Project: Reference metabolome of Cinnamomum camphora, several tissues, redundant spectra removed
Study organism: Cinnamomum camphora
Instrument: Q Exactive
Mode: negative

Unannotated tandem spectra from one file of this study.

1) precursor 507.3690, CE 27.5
59.013 100
78.958 4
152.995 4
279.233 38
280.236 4

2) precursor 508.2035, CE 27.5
59.012 5
61.987 100
71.012 2
89.023 2
448.223 2

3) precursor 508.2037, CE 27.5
61.987 100

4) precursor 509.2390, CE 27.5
59.013 15
61.987 100
71.013 11
85.028 7
101.023 9
109.028 20
123.044 5
153.018 36
153.055 6
315.181 6
316.184 6
317.187 9
449.229 9
509.241 90

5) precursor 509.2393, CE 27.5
59.013 9
71.013 10
73.028 4
85.028 5
89.023 4
93.033 32
101.023 9
113.023 5
119.049 14
123.044 7
137.023 83
161.024 4
163.039 13
509.241 100

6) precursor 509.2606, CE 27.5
59.013 35
61.987 14
71.013 41
73.028 17
83.013 11
85.028 19
87.044 41
101.023 41
113.023 15
161.045 14
317.197 100
318.200 10
449.239 44
509.257 10

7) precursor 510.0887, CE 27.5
59.012 12
61.987 100
71.012 8
123.044 7
161.024 12
167.034 9
175.039 12
227.034 24
255.030 35
256.034 6
284.033 50
285.040 14
447.093 91
448.095 6

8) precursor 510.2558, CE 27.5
61.987 100

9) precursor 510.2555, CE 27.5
61.987 100
209.118 5

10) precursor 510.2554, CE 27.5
61.987 100

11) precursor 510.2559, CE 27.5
59.013 7
61.987 100
71.013 5
89.023 2
101.023 5
319.212 4
451.254 13

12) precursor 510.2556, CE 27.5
59.013 4
61.987 100
71.013 2
